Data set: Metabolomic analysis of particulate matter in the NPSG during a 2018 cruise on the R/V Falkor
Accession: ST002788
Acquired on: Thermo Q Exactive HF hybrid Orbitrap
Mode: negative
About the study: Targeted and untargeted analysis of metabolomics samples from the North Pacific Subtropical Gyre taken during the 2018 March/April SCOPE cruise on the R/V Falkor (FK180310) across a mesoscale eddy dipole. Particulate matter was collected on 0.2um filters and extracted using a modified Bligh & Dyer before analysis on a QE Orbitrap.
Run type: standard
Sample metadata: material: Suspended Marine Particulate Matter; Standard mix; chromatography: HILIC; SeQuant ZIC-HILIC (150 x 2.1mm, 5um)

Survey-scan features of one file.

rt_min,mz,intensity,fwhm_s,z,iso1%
11.97,157.051,3.3e5,10,-,-
11.97,133.051,3.1e5,8,-,-
11.97,103.998,3.0e5,26,-,-
11.97,61.027,2.6e5,12,-,-
11.97,189.078,2.0e5,6,-,-
11.97,61.004,1.9e5,11,-,-
11.97,124.051,1.9e5,12,-,-
11.97,160.051,1.6e5,8,-,-
11.97,146.024,1.3e5,31,-,-
11.97,173.082,1.3e5,8,-,-
11.97,146.035,1.2e5,6,-,-
11.97,256.947,1.2e5,19,-,-
11.99,149.046,1.8e5,7,-,-
11.99,125.899,1.8e5,9,-,-
11.99,146.071,1.7e5,9,-,-
11.99,60.974,1.7e5,17,-,-
11.99,61.010,1.5e5,5,-,-
12.00,283.265,3.0e5,49,-,-
12.00,84.008,1.3e5,29,-,-
12.00,111.019,1.2e5,11,-,-
12.02,65.013,5.3e5,8,-,-
12.02,92.024,4.0e5,10,-,-
12.02,66.009,3.5e5,9,-,-
12.02,75.008,2.3e5,34,-,-
12.02,93.008,1.5e5,9,-,-
12.02,99.019,1.2e5,5,-,-
12.05,174.940,1.8e5,14,-,-
12.07,171.006,7.5e5,19,-,-
12.07,172.976,4.3e5,13,-,-
12.07,788.932,1.2e5,10,-,-
12.07,230.967,1.2e5,20,-,-
12.07,158.996,1.1e5,9,-,-
12.08,156.998,8.4e5,10,-,-
12.10,227.278,1.4e5,6,-,-
12.10,207.977,1.2e5,14,-,-
12.11,61.009,1.9e5,18,-,-
12.11,214.990,1.5e5,10,-,-
12.11,77.053,1.4e5,10,-,-
12.11,139.000,1.1e5,7,-,-
12.13,60.967,3.5e5,18,-,-
